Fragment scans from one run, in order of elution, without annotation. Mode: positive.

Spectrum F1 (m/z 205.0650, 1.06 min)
94.077 Th / 10
126.055 Th / 7
130.048 Th / 8
146.054 Th / 6
150.826 Th / 6
160.192 Th / 6
163.939 Th / 9
168.835 Th / 5
173.038 Th / 7
187.103 Th / 6
203.053 Th / 14
205.067 Th / 100

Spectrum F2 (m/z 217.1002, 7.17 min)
54.971 Th / 7
86.975 Th / 7
113.046 Th / 7
130.963 Th / 8
151.928 Th / 9
172.941 Th / 6
176.015 Th / 8
177.948 Th / 7
179.065 Th / 6
180.225 Th / 7
180.966 Th / 7
186.926 Th / 6
192.853 Th / 6
192.944 Th / 6
193.838 Th / 7
194.948 Th / 6
199.991 Th / 6
209.076 Th / 7
214.172 Th / 7
217.104 Th / 100

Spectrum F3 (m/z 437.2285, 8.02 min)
111.118 Th / 6
266.821 Th / 7
281.121 Th / 7
315.862 Th / 6
331.937 Th / 8
341.870 Th / 6
357.335 Th / 7
360.061 Th / 6
364.041 Th / 5
372.724 Th / 5
373.897 Th / 5
412.225 Th / 5
415.200 Th / 11
419.046 Th / 6
422.713 Th / 5
434.261 Th / 6
437.235 Th / 100

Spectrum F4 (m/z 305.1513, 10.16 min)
120.015 Th / 5
133.989 Th / 6
197.894 Th / 5
208.883 Th / 6
209.076 Th / 5
209.911 Th / 5
213.122 Th / 6
236.903 Th / 5
245.833 Th / 6
246.117 Th / 5
247.092 Th / 5
265.912 Th / 5
271.875 Th / 5
277.028 Th / 5
279.910 Th / 4
280.978 Th / 7
287.160 Th / 5
290.251 Th / 6
297.193 Th / 5
303.123 Th / 14
303.339 Th / 5
305.154 Th / 100

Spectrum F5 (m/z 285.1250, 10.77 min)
68.976 Th / 85
72.087 Th / 71
107.091 Th / 80
117.092 Th / 89
133.085 Th / 64
143.103 Th / 73
193.993 Th / 80
208.947 Th / 96
213.073 Th / 76
227.060 Th / 100
227.144 Th / 85
250.041 Th / 69
259.961 Th / 69
283.268 Th / 76

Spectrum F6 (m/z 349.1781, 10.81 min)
136.080 Th / 6
153.044 Th / 9
156.894 Th / 7
181.958 Th / 7
191.124 Th / 8
199.130 Th / 8
219.848 Th / 8
224.873 Th / 8
225.826 Th / 8
250.905 Th / 7
256.229 Th / 7
260.985 Th / 7
262.889 Th / 7
269.932 Th / 7
276.135 Th / 7
287.913 Th / 6
306.895 Th / 8
307.862 Th / 10
308.886 Th / 10
309.166 Th / 8
326.142 Th / 8
329.136 Th / 7
329.241 Th / 8
340.892 Th / 10
347.219 Th / 7
349.182 Th / 100

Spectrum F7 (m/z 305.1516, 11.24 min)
106.066 Th / 32
123.979 Th / 32
132.116 Th / 46
154.976 Th / 33
159.078 Th / 31
165.099 Th / 29
172.944 Th / 27
173.868 Th / 35
173.930 Th / 32
189.879 Th / 33
213.029 Th / 39
220.091 Th / 27
226.895 Th / 27
243.896 Th / 30
244.216 Th / 35
245.899 Th / 27
249.033 Th / 31
255.886 Th / 35
261.996 Th / 34
263.086 Th / 29
263.910 Th / 100
264.066 Th / 29
282.843 Th / 29
283.151 Th / 36
283.205 Th / 27
283.902 Th / 26
288.187 Th / 32
301.349 Th / 31
302.761 Th / 26

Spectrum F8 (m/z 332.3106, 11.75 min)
88.007 Th / 5
98.098 Th / 5
135.049 Th / 4
141.049 Th / 5
155.097 Th / 5
155.139 Th / 6
173.988 Th / 5
195.914 Th / 5
197.080 Th / 3
197.100 Th / 4
202.935 Th / 5
221.001 Th / 5
226.266 Th / 4
226.857 Th / 4
227.247 Th / 4
233.926 Th / 5
234.142 Th / 5
235.044 Th / 6
235.906 Th / 4
242.239 Th / 4
244.257 Th / 4
246.039 Th / 4
249.256 Th / 3
250.011 Th / 4
265.906 Th / 4
267.873 Th / 5
270.279 Th / 11
271.210 Th / 4
287.897 Th / 4
291.946 Th / 5
295.029 Th / 5
305.054 Th / 5
308.864 Th / 5
314.297 Th / 4
329.198 Th / 4
332.315 Th / 100

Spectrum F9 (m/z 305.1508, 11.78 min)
70.010 Th / 76
105.001 Th / 50
122.078 Th / 63
148.984 Th / 50
149.132 Th / 50
152.169 Th / 66
158.963 Th / 51
177.036 Th / 53
190.872 Th / 59
195.950 Th / 71
196.896 Th / 50
208.881 Th / 80
209.866 Th / 60
216.869 Th / 61
217.075 Th / 63
225.961 Th / 51
238.892 Th / 60
239.973 Th / 57
256.262 Th / 100
257.068 Th / 99
261.893 Th / 70
268.920 Th / 60
274.972 Th / 69
276.013 Th / 66
280.886 Th / 56
281.830 Th / 64
281.923 Th / 67
285.185 Th / 60
285.881 Th / 57
303.301 Th / 66

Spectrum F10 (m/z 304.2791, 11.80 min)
93.132 Th / 4
110.024 Th / 5
119.028 Th / 5
127.969 Th / 4
143.854 Th / 5
153.974 Th / 5
156.013 Th / 4
175.123 Th / 5
179.896 Th / 5
188.888 Th / 4
190.888 Th / 4
201.177 Th / 4
202.034 Th / 5
209.874 Th / 5
219.032 Th / 4
225.034 Th / 5
227.024 Th / 5
227.877 Th / 4
237.872 Th / 4
238.093 Th / 5
245.948 Th / 4
256.259 Th / 12
261.037 Th / 5
261.964 Th / 4
263.903 Th / 12
269.896 Th / 4
275.259 Th / 4
297.121 Th / 5
302.296 Th / 5
304.283 Th / 100

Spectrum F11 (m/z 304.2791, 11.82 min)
118.085 Th / 7
139.042 Th / 3
161.910 Th / 3
164.886 Th / 3
170.204 Th / 4
184.142 Th / 3
193.143 Th / 3
198.235 Th / 3
200.994 Th / 3
203.053 Th / 4
224.754 Th / 3
227.849 Th / 3
231.978 Th / 4
236.887 Th / 5
244.125 Th / 3
245.140 Th / 4
245.900 Th / 4
256.266 Th / 8
257.262 Th / 3
262.862 Th / 3
268.939 Th / 3
274.787 Th / 3
276.909 Th / 3
278.103 Th / 4
279.911 Th / 4
281.910 Th / 3
284.051 Th / 3
285.809 Th / 3
285.941 Th / 3
302.224 Th / 4
302.362 Th / 3
304.283 Th / 100

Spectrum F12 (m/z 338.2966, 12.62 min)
148.038 Th / 71
155.109 Th / 86
230.924 Th / 100
261.130 Th / 62
284.113 Th / 93
285.281 Th / 60
309.859 Th / 71

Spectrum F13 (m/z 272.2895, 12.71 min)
95.082 Th / 67
115.962 Th / 60
128.950 Th / 51
148.016 Th / 64
157.026 Th / 58
158.927 Th / 52
158.961 Th / 100
160.908 Th / 46
170.947 Th / 44
171.025 Th / 47
172.018 Th / 52
176.138 Th / 44
184.980 Th / 46
190.104 Th / 44
196.923 Th / 58
208.883 Th / 60
210.980 Th / 69
224.163 Th / 57
231.941 Th / 43
248.191 Th / 51
250.933 Th / 47
254.950 Th / 46
256.946 Th / 57
270.177 Th / 53

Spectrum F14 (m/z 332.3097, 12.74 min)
115.033 Th / 6
122.082 Th / 5
158.895 Th / 5
187.026 Th / 7
190.812 Th / 8
209.044 Th / 7
209.963 Th / 8
240.158 Th / 6
245.907 Th / 6
255.140 Th / 6
264.829 Th / 7
270.282 Th / 8
273.145 Th / 7
277.002 Th / 5
277.303 Th / 8
284.293 Th / 15
285.315 Th / 6
291.166 Th / 7
294.054 Th / 6
295.849 Th / 5
308.882 Th / 5
328.320 Th / 6
330.223 Th / 5
332.314 Th / 100

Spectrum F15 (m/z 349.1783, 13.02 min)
92.982 Th / 9
116.073 Th / 7
146.020 Th / 9
163.077 Th / 6
174.970 Th / 6
183.874 Th / 8
189.947 Th / 9
194.864 Th / 9
200.852 Th / 6
203.104 Th / 6
238.034 Th / 8
241.217 Th / 6
248.887 Th / 7
252.866 Th / 6
258.144 Th / 6
263.021 Th / 6
263.195 Th / 7
265.911 Th / 7
267.120 Th / 7
268.827 Th / 10
275.883 Th / 6
281.959 Th / 8
306.905 Th / 8
317.132 Th / 7
319.671 Th / 8
325.865 Th / 8
331.182 Th / 7
331.233 Th / 6
346.318 Th / 10
347.192 Th / 7
347.226 Th / 6
347.326 Th / 6
349.183 Th / 100

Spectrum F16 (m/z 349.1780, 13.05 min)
100.077 Th / 5
125.023 Th / 6
147.854 Th / 5
161.057 Th / 8
166.125 Th / 6
181.048 Th / 5
185.020 Th / 5
202.925 Th / 5
203.169 Th / 5
205.951 Th / 5
211.897 Th / 8
213.808 Th / 5
239.088 Th / 5
251.122 Th / 7
254.213 Th / 6
258.857 Th / 5
265.905 Th / 5
271.195 Th / 6
275.889 Th / 5
282.869 Th / 5
288.159 Th / 5
288.839 Th / 5
309.915 Th / 5
312.003 Th / 5
320.890 Th / 5
324.888 Th / 5
325.850 Th / 5
347.175 Th / 8
347.237 Th / 6
347.313 Th / 6
349.181 Th / 100

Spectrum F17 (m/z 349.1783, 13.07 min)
113.023 Th / 5
199.959 Th / 5
205.206 Th / 4
206.125 Th / 4
213.886 Th / 5
241.900 Th / 4
263.199 Th / 5
274.971 Th / 4
275.159 Th / 4
292.939 Th / 5
298.023 Th / 5
299.282 Th / 5
307.910 Th / 6
318.690 Th / 6
326.886 Th / 5
330.683 Th / 6
341.674 Th / 5
347.130 Th / 5
347.169 Th / 4
347.214 Th / 13
349.181 Th / 100

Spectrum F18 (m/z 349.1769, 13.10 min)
173.950 Th / 81
183.839 Th / 70
215.029 Th / 90
230.749 Th / 71
239.166 Th / 66
247.201 Th / 78
251.980 Th / 76
261.046 Th / 59
272.968 Th / 68
275.886 Th / 86
278.986 Th / 70
287.919 Th / 73
289.086 Th / 81
294.874 Th / 59
300.806 Th / 59
300.951 Th / 59
310.052 Th / 59
312.214 Th / 90
325.869 Th / 66
327.815 Th / 66
328.277 Th / 100
337.800 Th / 54
343.690 Th / 86
346.326 Th / 70
347.148 Th / 75
347.224 Th / 59

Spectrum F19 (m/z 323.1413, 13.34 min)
137.143 Th / 67
145.017 Th / 85
147.827 Th / 72
149.125 Th / 79
153.124 Th / 71
163.024 Th / 64
194.165 Th / 65
196.095 Th / 71
212.986 Th / 67
224.271 Th / 71
225.964 Th / 100
230.982 Th / 78
251.122 Th / 83
252.958 Th / 71
260.924 Th / 71
265.964 Th / 88
266.175 Th / 67
274.197 Th / 78
277.095 Th / 64
285.275 Th / 88
286.072 Th / 67
293.990 Th / 60
321.135 Th / 83
321.209 Th / 76
321.335 Th / 72

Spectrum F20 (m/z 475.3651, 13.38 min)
113.093 Th / 6
132.026 Th / 6
138.053 Th / 7
152.159 Th / 7
153.128 Th / 7
185.815 Th / 8
219.176 Th / 6
239.243 Th / 12
242.164 Th / 6
246.076 Th / 7
249.180 Th / 100
249.221 Th / 6
250.149 Th / 9
250.181 Th / 11
250.312 Th / 7
250.990 Th / 4
251.195 Th / 6
255.227 Th / 6
266.143 Th / 9
307.094 Th / 7
309.842 Th / 8
311.147 Th / 6
319.932 Th / 7
362.232 Th / 6
364.235 Th / 6
372.321 Th / 7
384.091 Th / 6
392.078 Th / 6
412.290 Th / 9
415.083 Th / 7
434.244 Th / 8
442.102 Th / 6

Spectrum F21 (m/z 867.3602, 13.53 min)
203.261 Th / 2
233.059 Th / 2
277.983 Th / 2
282.063 Th / 3
284.791 Th / 2
286.163 Th / 2
313.334 Th / 2
355.108 Th / 2
366.216 Th / 2
374.864 Th / 2
386.021 Th / 3
387.802 Th / 2
404.999 Th / 3
437.198 Th / 5
438.197 Th / 2
439.192 Th / 2
448.655 Th / 2
453.168 Th / 100
453.246 Th / 2
453.808 Th / 3
454.170 Th / 29
455.164 Th / 14
456.167 Th / 5
651.678 Th / 2
674.603 Th / 2
757.932 Th / 2
808.961 Th / 2
810.643 Th / 3

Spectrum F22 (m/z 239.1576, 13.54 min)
86.015 Th / 6
86.970 Th / 5
101.958 Th / 4
111.042 Th / 6
139.895 Th / 4
165.900 Th / 4
166.981 Th / 5
180.048 Th / 5
183.913 Th / 7
216.102 Th / 4
221.042 Th / 6
221.072 Th / 6
225.040 Th / 4
237.139 Th / 6
239.161 Th / 100

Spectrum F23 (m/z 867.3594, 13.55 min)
221.886 Th / 2
224.104 Th / 2
360.117 Th / 2
447.121 Th / 2
452.380 Th / 3
453.166 Th / 100
453.435 Th / 2
454.171 Th / 22
455.168 Th / 17
456.175 Th / 3
457.167 Th / 2
760.174 Th / 3

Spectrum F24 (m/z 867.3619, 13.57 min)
264.208 Th / 3
293.175 Th / 3
308.984 Th / 2
315.038 Th / 2
341.785 Th / 2
358.156 Th / 3
387.116 Th / 2
396.806 Th / 2
401.689 Th / 2
443.174 Th / 3
452.677 Th / 2
453.166 Th / 100
453.306 Th / 2
454.173 Th / 33
455.169 Th / 12
456.184 Th / 6
458.254 Th / 3
467.740 Th / 3
471.730 Th / 2
522.335 Th / 2
604.107 Th / 3
609.500 Th / 3
701.315 Th / 2
729.502 Th / 3
761.481 Th / 2
792.577 Th / 2

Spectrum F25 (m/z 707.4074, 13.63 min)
61.035 Th / 3
100.034 Th / 4
135.000 Th / 3
191.170 Th / 3
207.889 Th / 3
217.030 Th / 3
267.069 Th / 4
294.212 Th / 3
303.086 Th / 3
303.117 Th / 3
323.294 Th / 3
358.299 Th / 4
377.810 Th / 3
400.215 Th / 3
403.287 Th / 4
437.192 Th / 100
438.195 Th / 35
439.200 Th / 10
439.802 Th / 2
440.203 Th / 2
483.146 Th / 3
611.802 Th / 3
665.022 Th / 3
668.259 Th / 3
669.083 Th / 3
705.178 Th / 3

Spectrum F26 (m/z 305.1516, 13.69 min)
85.994 Th / 4
104.057 Th / 4
107.013 Th / 4
111.118 Th / 4
122.061 Th / 4
124.079 Th / 4
135.028 Th / 4
136.038 Th / 5
150.050 Th / 5
151.051 Th / 4
152.071 Th / 5
154.142 Th / 4
181.936 Th / 6
191.005 Th / 4
200.876 Th / 4
208.889 Th / 4
209.117 Th / 4
217.080 Th / 4
237.912 Th / 4
262.867 Th / 6
262.944 Th / 5
269.795 Th / 4
280.871 Th / 6
284.230 Th / 6
287.144 Th / 4
290.102 Th / 5
295.319 Th / 5
303.076 Th / 4
303.134 Th / 47
305.155 Th / 100

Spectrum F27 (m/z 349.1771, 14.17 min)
104.109 Th / 7
148.867 Th / 6
152.110 Th / 8
157.858 Th / 5
158.970 Th / 7
202.946 Th / 7
204.187 Th / 6
219.144 Th / 5
228.938 Th / 6
234.922 Th / 6
239.018 Th / 5
249.183 Th / 5
255.055 Th / 5
261.207 Th / 5
264.871 Th / 6
272.150 Th / 5
274.256 Th / 7
275.887 Th / 6
281.905 Th / 4
294.772 Th / 5
295.076 Th / 7
300.203 Th / 5
303.890 Th / 5
307.119 Th / 5
308.051 Th / 5
309.187 Th / 5
310.757 Th / 5
321.112 Th / 5
321.900 Th / 5
325.176 Th / 6
331.121 Th / 5
331.208 Th / 5
347.210 Th / 7
349.181 Th / 100

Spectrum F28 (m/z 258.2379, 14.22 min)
78.959 Th / 44
107.946 Th / 34
109.103 Th / 45
157.081 Th / 38
173.861 Th / 33
179.150 Th / 49
183.171 Th / 43
207.184 Th / 55
220.167 Th / 34
225.874 Th / 40
232.245 Th / 46
236.866 Th / 33
239.148 Th / 39
240.233 Th / 63
241.211 Th / 100
242.223 Th / 53
245.116 Th / 39
253.915 Th / 39

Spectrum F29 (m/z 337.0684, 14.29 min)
81.002 Th / 58
141.957 Th / 55
155.822 Th / 54
155.993 Th / 70
197.972 Th / 72
209.212 Th / 58
213.227 Th / 52
239.151 Th / 70
267.743 Th / 67
273.170 Th / 54
275.117 Th / 60
282.003 Th / 55
282.201 Th / 82
289.943 Th / 54
309.972 Th / 57
311.867 Th / 100
323.746 Th / 52
326.150 Th / 94
335.227 Th / 66
335.294 Th / 66

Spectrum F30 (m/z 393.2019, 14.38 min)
107.056 Th / 9
129.989 Th / 7
142.953 Th / 12
221.157 Th / 7
259.957 Th / 7
281.973 Th / 9
285.166 Th / 7
287.835 Th / 9
313.172 Th / 9
314.155 Th / 7
315.943 Th / 9
331.219 Th / 9
331.846 Th / 8
334.279 Th / 9
343.922 Th / 7
352.987 Th / 7
359.841 Th / 9
360.113 Th / 8
378.293 Th / 8
379.327 Th / 10
390.292 Th / 6
390.365 Th / 9
391.246 Th / 7
391.299 Th / 7
393.206 Th / 100

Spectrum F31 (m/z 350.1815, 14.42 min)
53.976 Th / 44
93.055 Th / 30
164.144 Th / 29
199.023 Th / 32
281.903 Th / 30
282.893 Th / 35
287.265 Th / 33
332.270 Th / 35
348.269 Th / 31
350.185 Th / 100

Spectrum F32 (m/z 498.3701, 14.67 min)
95.082 Th / 9
154.119 Th / 8
155.037 Th / 8
159.057 Th / 9
162.107 Th / 9
184.072 Th / 14
184.861 Th / 11
199.127 Th / 7
236.145 Th / 47
261.214 Th / 7
288.920 Th / 8
297.179 Th / 8
313.265 Th / 15
319.131 Th / 9
325.319 Th / 8
327.210 Th / 8
338.295 Th / 10
339.291 Th / 9
361.157 Th / 9
366.772 Th / 9
388.833 Th / 9
393.244 Th / 14
415.265 Th / 9
421.339 Th / 7
437.393 Th / 8
441.277 Th / 7
443.886 Th / 8
450.228 Th / 8
451.094 Th / 7
461.049 Th / 7
472.133 Th / 8
480.371 Th / 19
481.374 Th / 8
491.291 Th / 9
496.345 Th / 9
498.376 Th / 100

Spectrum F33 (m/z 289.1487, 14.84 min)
81.024 Th / 17
108.878 Th / 15
111.114 Th / 20
132.986 Th / 21
146.068 Th / 28
155.109 Th / 22
158.863 Th / 17
177.023 Th / 36
215.064 Th / 21
219.896 Th / 15
222.869 Th / 15
225.207 Th / 18
230.991 Th / 15
233.092 Th / 100
234.104 Th / 36
244.256 Th / 17
244.982 Th / 25
247.058 Th / 22
251.096 Th / 18
259.117 Th / 27
275.223 Th / 16
278.242 Th / 23
283.918 Th / 17
287.096 Th / 19
287.137 Th / 17
287.282 Th / 20

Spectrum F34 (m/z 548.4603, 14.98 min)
115.938 Th / 8
119.041 Th / 7
119.957 Th / 6
121.966 Th / 6
159.111 Th / 6
167.069 Th / 9
184.882 Th / 7
202.135 Th / 7
219.175 Th / 13
226.955 Th / 8
239.132 Th / 6
251.251 Th / 6
259.166 Th / 7
270.280 Th / 12
271.276 Th / 14
280.871 Th / 7
288.292 Th / 7
289.282 Th / 8
295.066 Th / 7
313.101 Th / 8
333.196 Th / 6
336.014 Th / 6
357.143 Th / 8
455.816 Th / 6
471.311 Th / 6
477.175 Th / 7
477.728 Th / 6
483.365 Th / 7
505.313 Th / 6
508.916 Th / 6
511.267 Th / 6
517.474 Th / 6
535.246 Th / 7
538.515 Th / 6
546.359 Th / 7
548.467 Th / 100

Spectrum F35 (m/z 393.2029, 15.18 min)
93.066 Th / 51
106.912 Th / 70
109.103 Th / 72
149.023 Th / 53
173.072 Th / 55
183.052 Th / 62
223.148 Th / 46
231.172 Th / 49
235.083 Th / 50
240.072 Th / 60
244.222 Th / 59
247.164 Th / 55
247.803 Th / 65
253.113 Th / 50
266.204 Th / 60
269.187 Th / 64
287.866 Th / 47
289.018 Th / 55
307.244 Th / 65
312.243 Th / 51
323.102 Th / 78
326.257 Th / 100
347.783 Th / 63
350.133 Th / 53
350.159 Th / 74
351.180 Th / 47
352.072 Th / 58
353.156 Th / 65
355.194 Th / 73
363.244 Th / 47
370.353 Th / 68
374.440 Th / 64
378.224 Th / 63
391.081 Th / 51
391.205 Th / 77
391.243 Th / 47

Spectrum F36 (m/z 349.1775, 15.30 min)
86.064 Th / 5
157.051 Th / 3
211.237 Th / 2
213.032 Th / 3
217.109 Th / 4
218.196 Th / 3
237.157 Th / 3
242.071 Th / 3
247.245 Th / 3
259.893 Th / 3
266.730 Th / 3
267.186 Th / 3
267.228 Th / 3
279.226 Th / 3
281.902 Th / 2
296.007 Th / 3
299.090 Th / 2
299.868 Th / 3
303.141 Th / 3
303.699 Th / 3
303.953 Th / 3
307.851 Th / 3
308.886 Th / 3
312.887 Th / 3
317.317 Th / 2
337.226 Th / 3
341.737 Th / 4
342.993 Th / 3
343.354 Th / 3
345.260 Th / 3
347.189 Th / 2
347.258 Th / 4
347.668 Th / 3
349.181 Th / 100

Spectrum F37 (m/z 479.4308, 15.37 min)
125.103 Th / 11
158.985 Th / 11
181.030 Th / 13
183.160 Th / 14
185.126 Th / 11
206.880 Th / 17
207.064 Th / 17
225.141 Th / 15
262.915 Th / 11
262.947 Th / 14
274.807 Th / 15
321.313 Th / 36
322.328 Th / 16
328.281 Th / 14
343.853 Th / 18
367.123 Th / 11
393.186 Th / 14
421.358 Th / 42
422.368 Th / 27
423.373 Th / 9
426.839 Th / 13
431.044 Th / 13
441.309 Th / 13
442.797 Th / 12
459.422 Th / 14
461.430 Th / 100
462.439 Th / 36
463.430 Th / 29
464.436 Th / 13
477.315 Th / 13
477.416 Th / 12

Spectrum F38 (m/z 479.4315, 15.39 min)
151.017 Th / 3
188.035 Th / 3
189.022 Th / 3
209.226 Th / 4
225.143 Th / 4
226.161 Th / 4
227.156 Th / 7
232.127 Th / 4
288.102 Th / 5
292.174 Th / 3
305.172 Th / 3
319.302 Th / 3
321.327 Th / 10
327.963 Th / 4
346.793 Th / 3
347.282 Th / 4
352.289 Th / 4
359.140 Th / 3
399.872 Th / 4
406.679 Th / 4
421.364 Th / 6
422.358 Th / 7
423.363 Th / 6
445.397 Th / 4
459.407 Th / 4
461.335 Th / 4
461.427 Th / 27
462.434 Th / 9
463.425 Th / 9
464.826 Th / 4
474.141 Th / 4
476.815 Th / 3
477.262 Th / 4
477.334 Th / 4
477.405 Th / 3
479.438 Th / 100

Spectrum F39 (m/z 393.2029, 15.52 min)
123.076 Th / 60
149.025 Th / 74
173.082 Th / 67
222.052 Th / 81
222.162 Th / 81
278.119 Th / 100
295.202 Th / 62
296.109 Th / 69
305.112 Th / 67
358.046 Th / 78
372.216 Th / 64
389.162 Th / 91
390.305 Th / 71
391.222 Th / 53
391.278 Th / 53

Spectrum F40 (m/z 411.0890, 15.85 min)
107.083 Th / 6
124.874 Th / 5
151.117 Th / 4
158.973 Th / 6
163.143 Th / 4
168.104 Th / 6
173.012 Th / 6
193.154 Th / 4
250.167 Th / 5
265.753 Th / 4
301.760 Th / 4
305.137 Th / 4
308.253 Th / 5
309.250 Th / 5
315.236 Th / 4
346.341 Th / 6
351.143 Th / 5
372.163 Th / 4
389.116 Th / 4
409.280 Th / 4
411.090 Th / 100

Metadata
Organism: Peltigera hymenina (lichen)
MS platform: maXis
Study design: Surface scrapes from 110 spots of a single Peltigera lichen piece were extracted and analysed by LC-MS/MS to map small molecules and assign them to the microbial producers. The runs are spatial samples of one specimen, with no treatment groups.
Extract: 50:50 acetonitrile/water
Material: lichen surface scrape
Method: UHPLC C18, Maxis Q-TOF, positive ESI
Dataset: Peltigera sp Lichen Average Surface Scrape
MassIVE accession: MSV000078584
